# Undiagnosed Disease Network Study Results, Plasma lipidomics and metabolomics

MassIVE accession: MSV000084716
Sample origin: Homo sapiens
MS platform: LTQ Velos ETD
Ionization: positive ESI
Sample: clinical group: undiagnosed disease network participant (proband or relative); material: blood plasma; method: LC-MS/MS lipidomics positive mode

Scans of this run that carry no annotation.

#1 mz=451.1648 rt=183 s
peak_mz      intensity
331.114      5
377.069      2
387.160      64
395.059      100
433.096      57

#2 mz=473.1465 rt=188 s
peak_mz      intensity
311.220      5
373.128      18
375.085      4
409.094      100
410.071      16
412.876      5
417.111      10
431.839      5
437.255      3
455.238      24

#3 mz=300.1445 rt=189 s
peak_mz      intensity
164.879      5
168.058      6
237.254      6
240.147      14
241.097      20
254.131      6
258.269      7
264.178      10
282.043      51
283.019      100

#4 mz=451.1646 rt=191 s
peak_mz      intensity
331.156      5
377.107      2
387.167      60
395.099      100
433.142      56

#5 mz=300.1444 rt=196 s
peak_mz      intensity
99.040       52
145.999      12
168.044      35
172.069      13
241.200      87
244.146      11
266.283      12
282.296      59
283.142      100
290.726      17

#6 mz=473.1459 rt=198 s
peak_mz      intensity
371.165      8
409.118      100
410.162      13
413.492      13
415.055      7
417.019      20
437.307      7
441.190      9
455.271      26
456.216      7

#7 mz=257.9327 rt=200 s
peak_mz      intensity
84.960       23
158.910      15
183.050      14
198.067      16
201.101      13
212.159      15
229.184      19
239.202      14
240.248      20
241.180      100

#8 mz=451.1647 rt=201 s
peak_mz      intensity
331.017      4
387.075      54
394.977      100
433.034      48

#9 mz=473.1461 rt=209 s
peak_mz      intensity
399.207      6
409.058      100
410.167      27
413.410      10
415.129      8
417.097      27
437.298      9
454.240      10
455.179      29
456.227      9

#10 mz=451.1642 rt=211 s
peak_mz      intensity
331.084      4
377.035      2
387.109      53
395.035      100
433.086      47

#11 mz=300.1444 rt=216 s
peak_mz      intensity
168.195      27
222.056      16
241.006      41
254.089      44
258.037      28
264.219      21
265.282      24
268.192      18
282.219      100
283.110      93

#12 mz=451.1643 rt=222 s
peak_mz      intensity
331.079      5
377.056      2
387.113      54
395.038      100
433.080      47

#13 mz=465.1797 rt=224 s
peak_mz      intensity
331.076      4
376.986      3
387.083      65
409.001      54
433.030      100
447.228      3

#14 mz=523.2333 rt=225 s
peak_mz      intensity
279.102      9
293.981      8
331.128      8
348.778      8
362.842      39
371.120      8
380.857      10
433.155      13
442.810      71
460.819      100

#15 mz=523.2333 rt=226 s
peak_mz      intensity
385.265      8
403.247      6
424.838      7
451.319      12
462.418      7
465.076      100
491.055      7
504.551      19
505.354      28
506.278      7

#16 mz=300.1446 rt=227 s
peak_mz      intensity
138.166      6
148.997      5
163.026      5
222.130      8
258.315      4
264.237      4
265.223      14
282.221      36
283.117      100
283.830      6

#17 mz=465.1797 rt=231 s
peak_mz      intensity
331.129      4
377.071      3
387.178      64
409.107      46
433.141      100

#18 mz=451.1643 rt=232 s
peak_mz      intensity
331.202      4
387.156      54
395.062      100
433.125      50

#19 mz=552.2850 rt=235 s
peak_mz      intensity
283.180      3
327.228      5
454.020      3
464.271      4
465.144      100
492.243      3
494.156      13
533.346      4
534.266      15
535.288      3

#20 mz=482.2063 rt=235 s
peak_mz      intensity
164.929      17
205.912      10
269.928      12
295.879      12
298.115      10
339.251      100
340.253      25
384.824      13
402.834      56

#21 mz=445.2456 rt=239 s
peak_mz      intensity
271.227      38
353.237      17
385.072      29
409.250      32
411.139      21
427.266      100
428.094      50
429.041      93
436.769      20
439.331      16

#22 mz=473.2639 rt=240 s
peak_mz      intensity
375.251      8
387.236      11
409.188      100
410.169      23
417.076      22
431.479      9
437.272      26
454.330      12
455.228      46
456.283      9

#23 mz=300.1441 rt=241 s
peak_mz      intensity
201.175      2
220.933      3
223.242      4
254.174      3
264.081      4
282.134      20
283.162      100

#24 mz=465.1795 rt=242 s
peak_mz      intensity
331.044      5
377.073      3
387.076      64
409.015      50
433.047      100

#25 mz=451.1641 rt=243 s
peak_mz      intensity
331.106      4
377.087      2
387.182      54
394.435      4
395.077      100
433.107      52

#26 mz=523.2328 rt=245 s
peak_mz      intensity
409.349      3
424.947      6
461.270      2
465.098      100
466.861      2
493.260      2
505.229      13
506.151      2

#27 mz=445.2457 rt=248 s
peak_mz      intensity
202.951      19
239.281      14
323.272      17
391.350      21
401.234      19
427.464      91
428.253      69
429.075      100
436.975      30
438.956      16

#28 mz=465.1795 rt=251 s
peak_mz      intensity
331.064      5
377.009      3
387.099      65
409.021      47
433.060      100

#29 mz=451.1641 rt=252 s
peak_mz      intensity
331.094      4
387.128      53
395.034      100
433.095      47
434.090      6

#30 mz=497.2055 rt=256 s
peak_mz      intensity
197.028      11
301.132      3
401.195      44
419.174      100
440.104      4
441.124      7
447.150      24
465.149      57
466.103      5
479.183      26

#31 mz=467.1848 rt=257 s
peak_mz      intensity
332.235      4
387.236      14
388.205      49
389.191      62
409.130      6
410.131      24
411.108      25
433.212      12
434.171      86
435.141      100

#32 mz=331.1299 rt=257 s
peak_mz      intensity
83.029       10
100.994      4
174.979      65
181.094      6
227.030      9
231.061      41
275.082      100
313.177      3

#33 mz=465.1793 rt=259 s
peak_mz      intensity
331.059      5
377.091      3
387.095      65
409.021      46
433.050      100

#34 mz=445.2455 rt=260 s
peak_mz      intensity
221.038      14
374.383      24
385.366      44
391.185      13
399.369      12
409.277      47
427.384      100
428.165      15
429.233      94
436.839      25

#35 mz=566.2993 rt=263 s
peak_mz      intensity
465.160      100
465.988      5
479.109      6
493.247      8
508.275      3
531.195      4
534.245      4
547.748      6
548.446      16
549.293      16

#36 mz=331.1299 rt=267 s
peak_mz      intensity
82.984       10
100.972      4
174.948      61
180.987      7
227.013      9
231.028      42
275.046      100
301.150      2
313.172      2

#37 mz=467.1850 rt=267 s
peak_mz      intensity
333.065      4
387.151      11
388.141      48
389.108      63
409.058      7
410.040      20
411.044      22
433.136      10
434.105      73
435.056      100

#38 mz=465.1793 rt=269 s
peak_mz      intensity
331.139      4
377.044      2
387.141      66
409.080      24
433.120      100

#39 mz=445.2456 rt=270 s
peak_mz      intensity
202.004      15
223.144      16
270.952      21
301.039      18
313.065      19
314.984      52
399.251      16
409.268      40
427.318      100
429.043      41

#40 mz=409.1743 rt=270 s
peak_mz      intensity
245.146      4
331.102      75
353.121      6
377.014      100
391.267      6

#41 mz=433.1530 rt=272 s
peak_mz      intensity
146.956      3
321.056      21
347.057      5
377.084      100
377.949      2
387.153      6
388.187      12

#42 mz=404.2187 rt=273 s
peak_mz      intensity
98.962       17
334.963      12
348.040      18
349.137      32
351.154      14
363.032      15
369.317      17
385.403      17
386.457      100
387.174      94

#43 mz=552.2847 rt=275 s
peak_mz      intensity
166.085      4
409.289      15
417.020      3
451.757      3
465.117      100
474.429      3
493.151      3
494.050      7
534.753      9
543.549      3

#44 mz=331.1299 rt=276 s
peak_mz      intensity
83.050       9
100.975      3
174.929      57
180.958      6
227.048      8
231.004      44
275.004      100
301.078      2
313.087      2

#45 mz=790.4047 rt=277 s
peak_mz      intensity
387.092      32
404.304      17
596.573      11
605.316      15
691.931      18
701.297      13
758.337      12
771.695      19
772.766      43
773.371      100

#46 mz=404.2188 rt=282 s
peak_mz      intensity
135.051      29
163.057      21
217.066      20
227.183      17
255.074      17
275.195      20
340.914      21
353.094      17
386.273      90
387.235      100

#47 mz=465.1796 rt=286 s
peak_mz      intensity
181.044      2
331.124      4
369.176      8
376.987      2
387.082      84
409.014      30
415.079      10
433.049      100
447.114      9

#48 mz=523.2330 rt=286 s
peak_mz      intensity
181.062      19
229.099      23
362.841      60
369.216      21
387.229      32
442.810      70
460.818      100
465.180      20
465.218      23
478.828      21

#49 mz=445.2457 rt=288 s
peak_mz      intensity
243.798      24
267.214      20
285.048      25
308.741      18
333.072      100
385.180      18
427.354      77
428.315      23
429.129      22
436.837      23

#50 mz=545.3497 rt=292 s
peak_mz      intensity
355.231      15
393.154      19
409.272      17
423.336      20
472.427      15
485.055      35
488.954      15
509.177      21
527.191      100
545.351      38

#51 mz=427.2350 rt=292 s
peak_mz      intensity
153.979      4
252.782      4
306.852      10
324.005      4
328.835      100

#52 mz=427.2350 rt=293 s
peak_mz      intensity
129.026      17
269.116      100
287.192      11
328.873      38
367.164      11
391.253      12
408.449      20
409.248      66
410.337      32
418.442      13

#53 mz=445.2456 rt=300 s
peak_mz      intensity
315.049      28
325.245      16
333.000      67
387.049      12
389.200      19
399.323      14
409.323      20
413.272      14
427.254      100
429.025      76

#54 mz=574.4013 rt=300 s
peak_mz      intensity
96.854       41
130.066      40
275.192      38
281.997      37
335.943      43
375.176      59
413.779      59
493.743      100
525.863      41
572.368      38

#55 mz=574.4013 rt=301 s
peak_mz      intensity
278.181      24
369.192      27
487.291      39
488.422      19
490.020      31
511.347      23
531.381      20
555.504      100
556.374      98
557.230      43

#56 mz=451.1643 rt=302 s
peak_mz      intensity
331.142      5
377.086      3
387.178      59
394.190      8
395.094      100
433.117      57

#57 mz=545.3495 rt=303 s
peak_mz      intensity
245.196      61
292.176      38
394.212      44
415.158      38
450.044      38
485.063      99
488.838      100
527.315      69
529.596      48
536.916      74

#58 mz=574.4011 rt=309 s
peak_mz      intensity
385.371      21
487.310      100
488.496      46
511.408      41
539.318      22
540.450      30
555.583      24
556.446      55
557.367      29
565.374      52

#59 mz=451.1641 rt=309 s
peak_mz      intensity
331.045      5
376.972      2
387.062      64
393.887      4
394.994      100
433.037      58

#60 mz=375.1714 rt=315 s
peak_mz      intensity
263.047      45
319.110      100
375.173      64
